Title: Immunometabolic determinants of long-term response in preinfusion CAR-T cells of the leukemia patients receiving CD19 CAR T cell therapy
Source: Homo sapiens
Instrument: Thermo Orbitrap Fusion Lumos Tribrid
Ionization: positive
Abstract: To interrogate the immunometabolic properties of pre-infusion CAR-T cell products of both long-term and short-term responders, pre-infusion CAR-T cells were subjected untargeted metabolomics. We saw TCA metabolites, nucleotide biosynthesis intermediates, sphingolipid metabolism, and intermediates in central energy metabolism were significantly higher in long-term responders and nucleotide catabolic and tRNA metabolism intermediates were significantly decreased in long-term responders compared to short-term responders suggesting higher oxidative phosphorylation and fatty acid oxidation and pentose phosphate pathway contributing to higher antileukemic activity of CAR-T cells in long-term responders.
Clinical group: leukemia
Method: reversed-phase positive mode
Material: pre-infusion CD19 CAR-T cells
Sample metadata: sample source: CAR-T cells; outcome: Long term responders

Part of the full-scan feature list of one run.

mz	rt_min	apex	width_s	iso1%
163.060	1.23	3.6e5	3	-
145.097	1.23	3.4e5	205	-
211.552	1.23	3.2e5	2	-
198.097	1.23	3.2e5	4	-
271.081	1.23	2.9e5	3	-
463.070	1.23	2.9e5	3	-
411.098	1.23	2.9e5	4	-
259.081	1.23	2.9e5	2	-
821.164	1.23	2.8e5	2	-
307.103	1.23	2.6e5	3	-
568.185	1.23	2.6e5	3	-
387.088	1.23	2.5e5	2	-
443.049	1.23	2.2e5	3	-
823.139	1.23	2.1e5	2	-
371.066	1.23	2.0e5	21	-
369.029	1.23	2.0e5	5	-
397.042	1.23	1.9e5	3	-
371.079	1.24	4.1e5	29	-
439.038	1.24	2.5e5	3	-
183.138	1.24	2.0e5	25	-
135.080	1.24	2.0e5	101	-
426.991	1.25	6.0e5	6	-
127.087	1.25	4.7e5	97	-
274.092	1.25	3.5e5	4	-
314.085	1.25	3.1e5	2	-
175.108	1.25	2.6e5	5	-
543.023	1.25	2.5e5	5	-
174.033	1.26	5.2e5	2	-
138.055	1.26	3.9e5	27	-
277.090	1.26	3.8e5	3	-
204.087	1.26	3.2e5	7	-
142.050	1.26	2.7e5	187	-
169.035	1.26	2.5e5	62	-
473.120	1.26	2.4e5	2	-
724.982	1.26	1.9e5	2	-
152.047	1.26	1.7e5	10	-
630.071	1.27	1.6e6	6	18
608.089	1.27	1.1e6	5	21
652.053	1.27	8.3e5	6	26
111.055	1.28	4.4e5	33	-
674.034	1.28	2.5e5	6	-
516.187	1.28	2.0e5	5	-
148.019	1.28	1.8e5	21	-
113.107	1.29	7.0e5	21	-
159.969	1.29	6.5e5	13	-
176.972	1.29	3.3e5	6	-
143.997	1.29	3.3e5	6	-
140.070	1.29	1.7e5	9	-
262.907	1.30	4.9e5	10	-
724.001	1.30	2.7e5	4	-
181.122	1.30	2.5e5	31	-
131.974	1.30	1.8e5	11	-
164.930	1.31	5.6e5	6	-
382.866	1.31	3.4e5	10	-
542.068	1.31	2.3e5	6	-
626.025	1.31	2.1e5	5	-
702.019	1.31	2.0e5	6	-
186.076	1.31	2.0e5	26	-
172.992	1.31	1.9e5	7	-
259.245	1.31	1.7e5	7	-
168.013	1.31	1.7e5	7	-
604.043	1.32	8.9e5	6	18
172.977	1.32	3.3e5	10	-
153.998	1.32	2.7e5	12	-
149.961	1.32	2.6e5	9	-
502.825	1.32	1.9e5	6	-
144.998	1.33	1.7e5	5	-
130.982	1.34	3.5e5	11	-
241.198	1.35	9.8e5	194	-
124.039	1.35	7.1e5	3	-
115.087	1.35	5.2e5	32	-
183.077	1.35	2.0e5	110	-
157.011	1.36	8.8e5	4	-
113.107	1.36	7.0e5	7	-
126.055	1.36	6.3e5	31	-
127.075	1.36	3.7e5	21	-
178.993	1.36	3.5e5	4	-
135.945	1.37	7.0e5	16	-
113.964	1.37	6.4e5	23	-
136.953	1.37	2.9e5	26	-
219.098	1.37	2.6e5	4	-
109.065	1.39	2.0e5	179	-
158.977	1.40	1.7e5	15	-
124.039	1.40	6.9e5	6	-
249.108	1.41	1.2e6	4	-
130.050	1.42	7.7e5	8	-
125.036	1.42	6.0e5	11	-
127.050	1.42	3.6e5	194	-
135.945	1.43	9.1e5	11	-
190.013	1.43	4.5e5	5	-
153.041	1.43	3.9e5	3	-
153.054	1.43	3.8e5	6	-
671.061	1.44	8.4e5	3	30
649.079	1.44	7.0e5	3	21
118.943	1.44	6.5e5	27	-
693.043	1.44	4.8e5	3	-
171.101	1.44	2.6e5	41	-
381.000	1.44	2.2e5	3	-
423.960	1.44	1.7e5	2	-
445.002	1.44	1.7e5	4	-
213.016	1.44	1.6e5	3	-
369.007	1.45	1.1e6	4	-
466.984	1.45	4.1e5	4	-
488.966	1.45	3.5e5	6	-
137.071	1.45	2.1e5	41	-
608.925	1.45	2.0e5	5	-
113.107	1.46	6.8e5	6	-
137.132	1.47	1.1e6	13	-
256.104	1.47	3.4e5	4	-
145.061	1.47	1.9e5	31	-
131.052	1.48	3.5e5	11	-
278.086	1.48	2.4e5	3	-
201.070	1.48	1.6e5	20	-
450.172	1.49	1.1e6	3	-
487.178	1.49	8.8e5	2	-
282.050	1.49	7.7e5	4	-
254.088	1.49	3.0e5	4	-
276.070	1.49	2.9e5	2	-
202.089	1.49	2.6e5	34	-
615.154	1.49	2.5e5	4	-
114.091	1.49	2.0e5	31	-
257.193	1.49	1.7e5	38	-
213.030	1.50	1.1e6	4	-
127.133	1.50	1.1e6	4	-
170.100	1.50	1.0e6	4	-
178.286	1.50	4.1e5	3	-
317.212	1.50	3.2e5	2	-
146.118	1.50	2.6e5	9	-
484.247	1.50	2.5e5	3	-
210.089	1.50	2.2e5	4	-
209.081	1.50	1.9e5	3	-
163.940	1.51	4.8e5	17	-
226.061	1.51	2.8e5	4	-
174.022	1.51	1.8e5	2	-
140.071	1.52	1.8e5	12	-
107.950	1.53	2.5e5	20	-
160.133	1.53	2.4e5	5	-
162.076	1.54	1.4e6	3	-
392.034	1.54	1.1e6	3	-
146.092	1.54	4.5e5	2	-
178.283	1.54	4.4e5	5	-
542.068	1.54	3.3e5	5	-
446.987	1.54	3.3e5	2	-
739.097	1.54	3.2e5	3	-
401.989	1.54	2.8e5	3	-
490.011	1.54	2.2e5	3	-
499.967	1.54	2.1e5	4	-
695.133	1.55	1.6e6	2	-
130.050	1.55	9.0e5	10	-
717.115	1.55	8.8e5	2	-
129.102	1.55	5.0e5	126	-
224.068	1.55	3.1e5	14	-
189.123	1.55	2.2e5	6	-
160.116	1.55	2.0e5	174	-
711.128	1.56	1.6e6	2	-
386.047	1.56	1.5e6	5	15
137.132	1.56	1.1e6	8	-
157.097	1.56	9.9e5	5	-
174.149	1.56	7.8e5	2	-
696.117	1.56	7.0e5	2	-
139.050	1.56	6.7e5	91	-
157.035	1.56	6.0e5	2	-
371.036	1.56	5.8e5	5	-
664.116	1.56	5.3e5	2	52
332.562	1.56	5.0e5	2	46
727.123	1.56	4.6e5	3	-
173.092	1.56	4.5e5	191	-
733.110	1.56	3.5e5	3	-
262.175	1.56	2.8e5	2	-
361.183	1.56	2.7e5	2	-
178.946	1.56	2.3e5	2	-
168.066	1.56	2.2e5	13	-
135.003	1.56	2.1e5	2	-
167.143	1.56	1.8e5	159	-
174.992	1.56	1.7e5	3	-
158.117	1.56	1.7e5	2	-
146.027	1.57	1.2e6	3	-
330.073	1.57	1.0e6	4	-
712.111	1.57	3.3e5	2	-
130.086	1.57	3.1e5	4	-
179.049	1.57	2.2e5	5	-
201.087	1.57	1.9e5	57	-
153.041	1.57	1.8e5	4	-
170.977	1.57	1.8e5	3	-
125.036	1.58	5.6e5	4	-
119.035	1.58	3.5e5	5	-
352.055	1.58	1.7e5	2	-
102.128	1.59	1.2e6	5	11
138.043	1.59	7.4e5	4	-
133.032	1.59	6.5e5	3	-
175.002	1.59	4.7e5	5	-
273.084	1.59	3.7e5	3	-
128.951	1.59	3.3e5	17	-
148.043	1.59	1.8e5	3	-
138.066	1.59	1.7e5	33	-
115.087	1.60	5.7e5	112	-
251.070	1.60	5.2e5	4	-
114.971	1.60	2.2e5	14	-
138.055	1.61	3.2e5	6	-
186.956	1.63	4.5e5	13	-
131.052	1.63	3.9e5	17	-
132.004	1.63	2.5e5	28	-
139.982	1.64	1.0e6	65	-
158.003	1.65	7.9e5	28	-
182.985	1.65	3.4e5	13	-
130.966	1.65	3.1e5	9	-
116.053	1.65	1.7e5	14	-
113.964	1.66	9.1e5	30	-
125.036	1.66	6.2e5	5	-
130.008	1.66	5.2e5	32	-
178.286	1.66	2.7e5	5	-
142.948	1.66	1.8e5	6	-
140.070	1.66	1.6e5	6	-
113.107	1.67	7.2e5	10	-
122.019	1.69	2.8e5	18	-
110.009	1.69	1.9e5	21	-
200.173	1.70	1.7e5	43	-
137.132	1.71	9.1e5	4	-
130.050	1.71	7.6e5	5	-
132.037	1.71	6.5e5	3	-
155.082	1.71	5.8e5	194	-
125.071	1.71	3.9e5	194	-
128.019	1.71	3.1e5	34	-
113.107	1.73	6.6e5	5	-
469.012	1.73	1.7e5	5	-
179.049	1.73	1.3e6	6	-
241.023	1.73	1.2e6	9	-
131.031	1.73	1.2e6	3	-
415.094	1.73	8.8e5	5	16
431.058	1.73	5.9e5	5	-
292.005	1.73	4.8e5	7	-
113.020	1.73	4.3e5	6	-
130.024	1.73	4.0e5	4	-
529.035	1.73	3.6e5	6	-
281.012	1.73	3.5e5	8	-
459.058	1.73	3.0e5	5	-
437.075	1.73	2.8e5	6	-
216.033	1.73	2.7e5	5	-
627.110	1.73	2.7e5	4	-
424.015	1.73	2.4e5	6	-
265.034	1.73	2.1e5	7	-
453.040	1.73	1.8e5	6	-
459.010	1.73	1.8e5	7	-
503.982	1.73	1.6e5	6	-
141.015	1.74	1.4e6	5	6
197.059	1.74	1.4e6	6	7
417.070	1.74	1.2e6	5	16
447.030	1.74	9.3e5	5	15
402.033	1.74	6.9e5	5	14
151.054	1.74	6.2e5	6	-
140.009	1.74	5.9e5	4	-
235.015	1.74	5.7e5	7	-
437.028	1.74	4.5e5	5	-
247.008	1.74	4.1e5	6	-
267.023	1.74	3.3e5	6	-
114.026	1.74	2.7e5	7	-
150.048	1.74	2.6e5	6	-
296.984	1.74	2.5e5	8	-
223.992	1.74	2.4e5	6	-
439.051	1.74	2.2e5	5	-
406.146	1.74	2.0e5	7	-
112.014	1.74	1.9e5	6	-
332.983	1.74	1.8e5	9	-
415.080	1.74	1.8e5	5	-
259.034	1.74	1.7e5	6	-
132.037	1.75	1.2e6	5	-
160.032	1.75	7.0e5	6	-
218.035	1.75	6.7e5	6	-
133.043	1.75	3.8e5	5	-
205.981	1.75	2.7e5	7	-
142.021	1.75	2.6e5	6	-
131.031	1.76	1.0e6	5	-
295.976	1.76	9.0e5	7	-
130.050	1.76	6.9e5	3	-
115.050	1.76	5.1e5	70	-
213.080	1.76	2.5e5	6	-
187.108	1.77	3.3e5	191	-
303.958	1.77	2.7e5	9	-
139.003	1.77	2.2e5	7	-
129.055	1.77	2.1e5	40	-
441.998	1.77	1.7e5	5	-
114.055	1.78	6.5e5	11	-
129.018	1.78	3.0e5	9	-
348.956	1.78	2.2e5	12	-
215.016	1.79	1.4e6	7	6
137.132	1.79	9.7e5	4	-
130.050	1.80	7.8e5	3	-
210.061	1.80	5.5e5	6	-
127.075	1.80	3.4e5	60	-
357.048	1.80	2.0e5	145	-
140.070	1.80	1.7e5	12	-
386.047	1.82	3.8e5	7	-
224.068	1.82	2.5e5	4	-
125.036	1.84	6.1e5	5	-
365.069	1.84	3.1e5	6	-
113.034	1.85	8.5e5	9	-
138.055	1.85	3.1e5	21	-
141.066	1.86	9.3e5	97	-
113.107	1.86	7.0e5	5	-
114.055	1.87	6.1e5	8	-
150.058	1.88	5.1e5	7	-
133.032	1.88	2.1e5	3	-
371.036	1.89	1.8e5	5	-
126.136	1.90	1.3e6	11	-
349.055	1.90	6.0e5	7	16
125.036	1.91	6.4e5	6	-
124.039	1.92	7.2e5	8	-
135.945	1.94	8.2e5	7	-
116.966	1.94	6.6e5	33	-
330.073	1.96	3.2e5	6	-
251.070	1.96	2.0e5	5	-
135.945	1.97	8.5e5	3	-
130.050	1.97	7.8e5	10	-
159.065	1.97	2.2e5	182	-
132.121	1.97	1.9e5	43	-
137.132	1.98	1.1e6	9	-
124.039	1.98	7.7e5	16	-
126.055	1.98	6.6e5	43	-
112.039	1.99	2.8e5	174	-
129.066	2.00	6.4e5	27	-
355.096	2.00	1.6e5	6	-
127.039	2.01	8.4e5	48	-
178.285	2.01	3.6e5	7	-
138.066	2.01	1.7e5	19	-
125.036	2.02	6.3e5	5	-
175.002	2.02	1.7e5	10	-
109.101	2.03	5.2e5	33	-
295.066	2.03	4.1e5	6	-
138.043	2.03	3.3e5	7	-
202.089	2.03	1.7e5	28	-
273.084	2.03	1.7e5	3	-
153.127	2.04	1.1e6	185	-
132.037	2.04	5.5e5	3	-
114.055	2.04	5.5e5	5	-
429.089	2.06	6.4e5	182	-
332.983	2.06	1.9e5	12	-
137.132	2.07	1.0e6	3	-
374.081	2.07	5.2e5	149	-
127.112	2.07	2.2e5	143	-
133.043	2.07	2.2e5	5	-
292.005	2.07	2.0e5	8	-
140.009	2.08	4.7e5	3	-
296.984	2.08	3.6e5	8	-
371.137	2.08	1.9e5	22	-
437.075	2.08	1.8e5	6	-
446.023	2.09	1.4e6	5	-
141.015	2.09	1.2e6	5	-
197.059	2.09	1.1e6	6	-
179.049	2.09	1.1e6	6	13
417.070	2.09	1.1e6	5	14
295.976	2.09	9.9e5	8	-
113.034	2.09	8.8e5	14	-
447.030	2.09	8.4e5	5	14
415.094	2.09	7.0e5	4	-
129.066	2.09	6.2e5	24	-
431.059	2.09	4.9e5	6	-
437.028	2.09	4.5e5	5	20
281.012	2.09	4.0e5	8	-
529.035	2.09	2.6e5	6	-
439.051	2.09	2.4e5	6	-
265.034	2.09	2.2e5	7	-
216.033	2.09	2.2e5	3	-
213.080	2.09	2.1e5	7	-
205.981	2.09	1.9e5	9	-
259.034	2.09	1.7e5	8	-
132.037	2.10	1.0e6	5	-
160.032	2.10	7.0e5	6	-
402.033	2.10	6.9e5	5	17
151.054	2.10	5.3e5	6	-
218.035	2.10	4.3e5	5	-
224.068	2.10	3.7e5	22	-
130.024	2.10	3.7e5	6	-
129.018	2.10	3.6e5	7	-
113.020	2.10	3.4e5	6	-
235.015	2.10	3.3e5	6	-
267.023	2.10	3.0e5	8	-
142.021	2.10	3.0e5	3	-
114.026	2.10	2.7e5	5	-
223.992	2.10	2.6e5	7	-
112.014	2.10	2.2e5	5	-
627.110	2.10	2.1e5	4	-
424.015	2.10	2.0e5	5	-
441.998	2.10	2.0e5	5	-
355.044	2.10	1.7e5	7	-
459.010	2.10	1.6e5	5	-
215.016	2.11	1.0e6	6	8
150.048	2.11	1.8e5	7	-
137.132	2.12	1.1e6	6	-
131.031	2.12	8.3e5	7	-
255.177	2.12	2.0e5	5	-
413.045	2.12	1.6e5	6	-
113.071	2.13	3.8e5	85	-
114.055	2.14	5.6e5	6	-
210.061	2.14	4.5e5	7	-
156.066	2.14	2.5e5	186	-
126.136	2.15	9.2e5	2	-
130.050	2.15	7.3e5	2	-
178.284	2.15	3.4e5	4	-
138.055	2.15	3.0e5	116	-
303.958	2.15	2.0e5	12	-
